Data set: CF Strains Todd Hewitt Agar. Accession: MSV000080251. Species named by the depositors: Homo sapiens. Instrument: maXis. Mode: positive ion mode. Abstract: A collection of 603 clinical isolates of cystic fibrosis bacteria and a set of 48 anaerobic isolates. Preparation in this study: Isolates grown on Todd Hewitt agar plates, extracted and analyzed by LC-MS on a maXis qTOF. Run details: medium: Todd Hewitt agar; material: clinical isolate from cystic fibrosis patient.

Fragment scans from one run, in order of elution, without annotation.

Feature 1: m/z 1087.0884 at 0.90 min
Dominant (30-100%): 922.0071. Intermediate (5-30%): 120.0775 166.0844 166.1210 272.1590 331.1835 780.6555 809.0413 816.6188 891.5089 923.0076 924.0209. Minor (0-5%): 947.2180.

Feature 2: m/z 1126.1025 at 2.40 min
Dominant (30-100%): 188.0690 205.0957. Intermediate (5-30%): 51.0618 103.8625 143.0737 146.0565 189.0771 203.0632 203.1000 206.1009 206.8854 229.0785 242.1494 434.8622 573.1364 653.6648 922.0168 943.9700.

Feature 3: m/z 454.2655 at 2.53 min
Dominant (30-100%): 129.1038 215.1389. Intermediate (5-30%): 84.0790 110.0696 116.0720 141.1042 147.0741 186.1181 212.0726 216.1392 222.1228 227.0728 227.1007 240.1323 264.1158 284.1570 304.0984 454.2650.

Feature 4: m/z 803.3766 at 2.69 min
Dominant (30-100%): 472.2365 803.3802. Intermediate (5-30%): 84.0820 183.1561 187.0712 189.0858 217.1148 244.1319 245.1340 258.1457 327.1646 332.1484 358.1619 373.1712 444.2457 445.2588 473.2476 526.2542.

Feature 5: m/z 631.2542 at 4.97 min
Dominant (30-100%): 120.0789 195.0657 299.1087 355.1352 631.2582. Intermediate (5-30%): 110.0730 136.9883 183.0770 281.0986 329.6605 337.9667 340.8636 353.2584 356.1445 357.9479 367.1432 441.1721 471.1787.

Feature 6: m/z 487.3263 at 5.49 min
Dominant (30-100%): 244.1691. Intermediate (5-30%): 102.0912 120.0785 120.9033 180.9823 207.0569 245.1808 290.0973 312.9534 337.9410 355.2151 356.8842 357.2599 366.9283 373.1615 387.9827 393.9612 423.1440.

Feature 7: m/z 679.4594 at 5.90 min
Dominant (30-100%): 679.4608. Intermediate (5-30%): 149.0192 205.0566 278.9470 315.0106 326.1795 356.2012 391.1924 410.9774 419.0648 424.9247 446.3997 448.0645 453.1898 482.2246 523.9909 572.8554 598.6563.

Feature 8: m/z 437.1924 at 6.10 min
Dominant (30-100%): 437.1954. Intermediate (5-30%): 122.0953 123.0836 137.0208 170.9885 177.0036 214.0311 234.0940 239.1579 268.2673 284.0063 284.0833 302.1119 303.1229 304.1158 311.0712 335.9596 408.9768.

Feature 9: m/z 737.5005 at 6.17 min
Dominant (30-100%): 437.1898 737.5017. Intermediate (5-30%): 86.0985 130.9973 135.0062 176.0431 200.1614 204.9854 211.1272 232.9003 260.9883 317.0142 438.1934 499.0355 533.8292 535.5943 593.3469 618.1512.

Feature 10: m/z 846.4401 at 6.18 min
Dominant (30-100%): 437.1928. Intermediate (5-30%): 119.0920 147.0697 171.0613 229.1656 247.9716 281.1392 323.1634 349.2012 415.2045 430.8914 432.2418 437.2945 535.8934 554.4215 617.2322 630.0700 807.9951.

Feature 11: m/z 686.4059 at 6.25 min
Dominant (30-100%): 271.1879 272.2021 273.2039. Intermediate (5-30%): 109.0992 131.0058 151.0062 172.0119 185.0920 270.1862 270.3098 271.1112 347.1134 399.0841 485.2201 545.8896 557.8492 621.4977 634.9855.

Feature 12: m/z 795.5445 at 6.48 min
Dominant (30-100%): 795.5432. Intermediate (5-30%): 112.8897 117.0697 117.0890 131.0041 151.0060 254.1768 309.1110 313.0625 325.0029 579.2009 584.0382 593.3857 617.0002 621.8439 655.8009 689.1569 755.0098.

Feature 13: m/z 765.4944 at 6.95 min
Dominant (30-100%): 765.4939. Intermediate (5-30%): 86.0948 129.0697 164.9241 168.9462 240.2596 244.9847 307.2542 319.0457 390.0999 411.2351 434.3063 458.9309 465.5512 536.7540 538.0720 628.9923 667.7412.

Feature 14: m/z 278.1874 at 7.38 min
Dominant (30-100%): 149.0244. Intermediate (5-30%): 103.0213 105.8512 112.9890 121.0314 121.1001 122.0295 129.0675 155.0883 179.0752 179.9942 185.0674 190.0741 197.0964 202.0897 203.0841 229.0693 275.1484.

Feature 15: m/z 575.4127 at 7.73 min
Dominant (30-100%): 575.4146. Intermediate (5-30%): 115.9990 164.9780 175.0390 178.1244 184.0765 208.8575 211.1448 230.0636 242.2919 252.9647 269.0758 275.9375 366.2895 379.8118 436.7923 465.9768 508.2531.

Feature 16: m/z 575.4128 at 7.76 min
Dominant (30-100%): 575.4107. Intermediate (5-30%): 70.0760 86.1005 129.1015 193.8532 213.8833 254.8970 268.9681 272.8848 278.9639 325.8747 328.1898 340.9667 366.9631 474.2349 484.1740 487.9782 505.2635.

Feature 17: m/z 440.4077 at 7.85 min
Dominant (30-100%): 82.9786 102.0892 119.0829 133.0867 145.0492 162.0494 246.0407 283.2660 284.2626 303.2775 320.2717 323.1670 324.2113 340.3220 341.3168 351.0237 357.1515 440.4095.

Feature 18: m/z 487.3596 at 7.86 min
Dominant (30-100%): 487.3592. Intermediate (5-30%): 132.9834 134.0239 175.0413 186.9027 190.8504 196.8731 220.9911 246.0469 255.0648 285.2874 294.9165 315.1868 356.8203 359.2389 370.2332 371.1556 485.3475.

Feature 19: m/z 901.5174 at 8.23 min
Dominant (30-100%): 325.2732 326.2794. Intermediate (5-30%): 133.0844 151.1404 177.1650 187.1693 241.1542 252.2440 274.0746 329.1121 429.9016 514.7715 537.3901 622.7166 718.2380 725.2930 861.4079 865.3916.

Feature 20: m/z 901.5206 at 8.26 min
Dominant (30-100%): 325.2717. Intermediate (5-30%): 87.0421 145.0900 158.0235 226.0528 242.2937 265.2578 302.0570 308.1299 313.2703 324.7739 325.3330 326.2787 508.2797 517.3325 575.1133 615.2688 793.9320.

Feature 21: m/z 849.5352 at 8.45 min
Dominant (30-100%): 519.2592 520.2636. Intermediate (5-30%): 122.9934 129.1060 184.1143 281.1296 353.2968 454.9501 465.3351 503.0052 517.0795 518.9210 520.3212 521.2678 522.0184 577.5113 807.9957 815.1556.

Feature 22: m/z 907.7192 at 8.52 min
Dominant (30-100%): 465.3558 466.3582. Intermediate (5-30%): 87.0456 140.0628 162.0774 261.1683 280.2269 339.3205 367.0125 382.3184 383.7034 496.8933 577.1029 577.4976 578.3261 578.5126 736.5341 869.8835.

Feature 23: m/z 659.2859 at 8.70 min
Dominant (30-100%): 659.2833. Intermediate (5-30%): 242.8458 274.1470 301.1592 333.1745 339.4119 392.3335 418.3448 448.2455 495.2724 550.6274 551.3281 582.9339 583.2507 584.8745 640.0895 657.2884 657.4566.

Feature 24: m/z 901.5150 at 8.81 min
Dominant (30-100%): 325.2736. Intermediate (5-30%): 95.0833 151.0329 242.2894 311.2432 325.0962 326.2749 339.2837 475.2871 541.2960 564.1249 568.9844 576.5345 630.0004 737.2432 739.4416 774.5089 899.5111.

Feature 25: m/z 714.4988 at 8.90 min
Dominant (30-100%): 195.0019 577.5187. Intermediate (5-30%): 83.0819 93.0684 126.1416 163.1472 164.0126 216.0955 239.2349 265.2546 282.2815 300.2665 313.0310 385.2625 523.5289 572.8652 574.4888 575.4964.

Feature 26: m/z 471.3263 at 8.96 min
Dominant (30-100%): 471.3304. Intermediate (5-30%): 102.0972 142.9356 148.9414 167.1063 172.1054 181.0919 283.2729 312.3029 313.3050 328.3189 368.3613 400.7290 423.1846 428.2665 459.4804 469.3204 469.4022.

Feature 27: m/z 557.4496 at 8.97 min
Dominant (30-100%): 301.2117 302.2138. Intermediate (5-30%): 115.9218 133.0042 157.0951 203.1878 241.0184 245.0440 251.1938 282.0767 299.0654 303.2145 355.0745 451.3779 554.3093 555.4003. Minor (0-5%): 552.3032 555.2925.

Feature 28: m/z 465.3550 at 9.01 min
Dominant (30-100%): 465.3523. Intermediate (5-30%): 67.0799 89.0564 100.9116 118.0827 133.0912 138.8395 295.1453 353.2277 354.2295 377.2122 391.2905 400.7849. Minor (0-5%): 218.1193 302.7964 326.9157 343.2607 368.3577.

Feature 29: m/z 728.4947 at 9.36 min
Dominant (30-100%): 685.4348 686.4393 687.4429. Intermediate (5-30%): 90.0648 117.0884 137.1047 157.1001 159.1073 244.1611 290.6920 291.2176 377.2008 589.5223 590.5182 591.5359 726.5018 726.6322 728.4894.

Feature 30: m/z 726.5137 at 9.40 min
Dominant (30-100%): 685.4315 686.4376. Intermediate (5-30%): 117.0861 117.1041 157.1000 157.1175 164.0079 175.1320 186.1274 233.1773 314.1960 322.8133 326.8098 589.5159 651.9680 687.4462 717.9982 726.5062.

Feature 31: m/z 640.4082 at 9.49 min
Dominant (30-100%): 640.4086. Intermediate (5-30%): 88.0484 133.0822 200.1183 200.9725 228.2399 233.1676 250.9704 274.2657 284.8193 286.8176 319.2106 337.2146 424.2779 455.8154 475.2961 622.5734 638.1501.

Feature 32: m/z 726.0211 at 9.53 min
Dominant (30-100%): 685.4368 686.4390. Intermediate (5-30%): 175.1337 185.1407 187.1286 215.1446 233.1751 589.5168 644.6598 687.4402 688.4454. Minor (0-5%): 137.1064 204.1525 244.1675 302.1987 371.2367 511.3849 703.4761.

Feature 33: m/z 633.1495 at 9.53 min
Dominant (30-100%): 633.1528. Intermediate (5-30%): 87.0419 177.0726 181.0628 223.0590 225.0664 260.0003 269.9765 284.8079 285.0126 356.0617 357.0638 358.0731 372.1105 385.2314 505.4557 525.2161 631.3993.

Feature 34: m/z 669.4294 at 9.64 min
Dominant (30-100%): 87.0425 229.1416 669.4299. Intermediate (5-30%): 88.0761 98.1155 160.0741 175.1395 186.1209 203.1279 207.1027 215.1729 264.2710 316.2219 397.2271 415.2295 421.2896 430.1613 667.5173.

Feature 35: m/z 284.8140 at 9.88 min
Dominant (30-100%): 175.0633 186.0560. Intermediate (5-30%): 80.9486 87.9158 95.0814 95.8603 132.9148 146.0061 146.0629 147.0689 187.0593 188.0693 196.0875 198.0410 199.0017 200.0713 201.0823 283.2242.

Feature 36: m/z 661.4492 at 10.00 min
Dominant (30-100%): 551.3276 607.3905 608.4024 661.4486. Intermediate (5-30%): 96.9258 158.1283 175.1378 189.0860 235.1610 309.2333 496.2594 522.9037 547.4551 552.3481 564.4835 612.4165 659.4731 659.5219.

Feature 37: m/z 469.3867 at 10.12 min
Dominant (30-100%): 469.3843. Intermediate (5-30%): 90.9765 154.0801 155.9984 179.1313 186.9031 191.8986 245.0443 278.2174 349.1497 353.2214 372.3407 397.2950 406.9859 422.1592 451.4207 466.4962 467.3037.

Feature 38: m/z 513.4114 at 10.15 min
Dominant (30-100%): 283.2619 513.4122. Intermediate (5-30%): 97.9679 256.2559 256.2768 257.2635 267.2883 274.2755 276.2907 284.2655 310.8365 311.2984 313.0063 370.2221 425.1503 440.8687 457.2975 467.4193.

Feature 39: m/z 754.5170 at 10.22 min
Dominant (30-100%): 87.0427 200.1194 229.1405 752.5145. Intermediate (5-30%): 62.8978 101.0977 129.9478 157.1030 203.1245 233.1770 261.1692 285.2077 287.1915 316.7072 375.9479 537.9953 552.3467 557.5072.

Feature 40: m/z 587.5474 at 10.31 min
Dominant (30-100%): 587.5471. Intermediate (5-30%): 121.8321 140.0746 173.0747 174.0149 175.0391 176.0610 184.8941 206.8971 270.2838 275.1984 284.2816 331.2040 337.0250 379.6531 459.5028 550.4136 583.3667.

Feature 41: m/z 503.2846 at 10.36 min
Dominant (30-100%): 503.2805. Intermediate (5-30%): 95.0931 125.0168 162.1384 176.0690 184.8852 241.1454 267.2758 279.2763 307.2585 338.9438 344.7769 344.8396 356.2394 371.1605 399.2472 417.2769 457.2802.

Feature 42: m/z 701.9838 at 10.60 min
Dominant (30-100%): 89.0170 118.1000 119.0896 157.1205 158.9604 171.1002 233.1777 293.2052 300.2248 429.0872 484.8120 559.4832 563.5029 565.5370 566.5633 676.9524 698.9991 699.9717.

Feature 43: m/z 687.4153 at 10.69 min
Dominant (30-100%): 685.4296 687.4168. Intermediate (5-30%): 157.1261 167.1040 200.1166 210.0571 247.1742 268.3099 282.8252 301.1697 356.9334 361.0653 364.2339 423.7457 434.8622 551.4988 585.5480 684.6038.

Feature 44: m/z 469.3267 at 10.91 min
Dominant (30-100%): 109.0741 175.0388 176.0668 180.1009 189.0138 230.2382 244.8697 259.1225 264.9953 267.0023 330.1812 337.9739 355.0727 356.2611 380.3848 464.7925 464.8954 467.3647.

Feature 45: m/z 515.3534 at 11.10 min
Dominant (30-100%): 515.3506. Intermediate (5-30%): 107.9704 139.8298 176.0661 178.8971 184.8918 256.2608 257.3082 283.2605 318.7829 327.6747 336.8176 347.0352 469.3079 470.4757 475.2654 479.3739 513.4153.

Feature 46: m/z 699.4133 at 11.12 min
Dominant (30-100%): 699.4171. Intermediate (5-30%): 87.0455 95.0851 99.0787 120.9666 157.1248 175.0349 184.8834 187.0712 189.0448 200.1177 216.9228 226.9552 244.0862 319.2100 589.2933 645.3610 646.3807.

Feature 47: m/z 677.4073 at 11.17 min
Dominant (30-100%): 677.4075. Intermediate (5-30%): 95.0872 178.1694 210.0471 212.9568 216.9218 218.9316 242.2855 249.0717 316.9967 323.9503 328.1825 342.7713 386.8874 397.4374 573.3601 609.0125 649.0784.

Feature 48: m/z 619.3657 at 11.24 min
Dominant (30-100%): 176.0649 619.3696. Intermediate (5-30%): 132.0407 135.8297 157.1000 175.0335 208.9089 286.9823 332.8334 333.3050 354.9753 366.9855 573.3580 574.2168 616.5873 617.2888 617.3979 617.4575.

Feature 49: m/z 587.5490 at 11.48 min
Dominant (30-100%): 587.5491. Intermediate (5-30%): 82.9407 90.9734 120.0046 148.9417 158.9645 163.1142 176.0676 210.0860 216.9217 226.9543 258.0583 337.9634 341.2789 352.0045 403.1809 459.3534 469.2825.

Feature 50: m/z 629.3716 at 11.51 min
Dominant (30-100%): 629.3713. Intermediate (5-30%): 97.0628 161.0210 163.0022 175.0338 184.8834 226.9439 255.0933 270.9862 313.2029 352.2813 360.2228 409.2661 420.9628 421.0322 558.9613 565.2910 626.9149.

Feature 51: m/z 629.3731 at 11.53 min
Dominant (30-100%): 629.3719. Intermediate (5-30%): 115.0880 133.0914 158.9659 162.0506 163.0584 172.0014 176.0623 226.9594 256.9099 274.1407 288.9425 353.2923 369.3073 402.9853 549.1688 561.0322 593.4493.

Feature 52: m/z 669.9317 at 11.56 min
Dominant (30-100%): 629.3723. Intermediate (5-30%): 203.1285 226.9517 296.9894 342.2012 362.9300 372.1795 401.1437 442.9167 454.8779 464.8745 466.3544 479.0175 548.5773 553.2385 614.0861 630.3714 631.3767.

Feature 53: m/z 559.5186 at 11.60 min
Dominant (30-100%): 559.5160. Intermediate (5-30%): 90.9764 96.0257 158.9702 176.0370 218.9451 222.9905 226.9531 270.8130 276.2641 355.0090 374.8107 399.2225 431.2339 490.5146 493.3188 515.3184 515.4346.

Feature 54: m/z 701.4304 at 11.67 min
Dominant (30-100%): 701.4304. Intermediate (5-30%): 111.0744 131.0331 162.9989 226.9530 243.9966 250.9262 270.9605 345.0016 362.9328 362.9943 439.9469 459.2467 496.3041 636.0225 698.5355 698.9539 699.4497.

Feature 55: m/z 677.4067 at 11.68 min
Dominant (30-100%): 677.4088. Intermediate (5-30%): 162.0572 176.0677 178.7855 186.1265 212.1135 272.9799 298.0454 318.9854 340.9813 371.1600 375.0651 395.7866 399.2427 495.2904 573.3745 612.9435 623.3947.

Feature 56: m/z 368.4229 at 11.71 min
Dominant (30-100%): 368.4224. Intermediate (5-30%): 128.9522 175.0280 183.1871 184.8915 202.0867 213.1131 233.0790 267.2651 321.2326 324.3195.

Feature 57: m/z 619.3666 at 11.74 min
Dominant (30-100%): 619.3622. Intermediate (5-30%): 125.1343 135.0015 176.0712 183.1684 300.0697 314.0337 352.9854 468.1669 502.7545 545.3591 559.6571 574.4022 582.9001 583.3461 616.4517 617.4015 617.4164.

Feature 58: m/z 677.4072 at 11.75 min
Dominant (30-100%): 677.4077. Intermediate (5-30%): 107.9682 118.9657 149.0603 162.0468 184.8889 245.0998 331.0042 383.3213 474.9422 480.3184 510.3695 538.2518 551.3254 569.4437 640.4158 652.9323 675.4518.

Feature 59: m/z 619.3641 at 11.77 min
Dominant (30-100%): 619.3680. Intermediate (5-30%): 108.9039 117.0911 140.0696 160.1695 163.0022 175.0360 176.0632 210.0596 216.9288 244.1701 395.3669 438.7837 455.9928 475.2735 530.3849 587.3476 616.5581.

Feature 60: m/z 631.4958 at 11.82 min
Dominant (30-100%): 418.2464 474.3136 530.3723 531.3785 586.4352 587.4354 628.7803. Intermediate (5-30%): 175.0336 194.0192 226.9516 302.7967 475.3163 546.0099 585.3915 586.3660 588.5100 612.7612 628.7468.
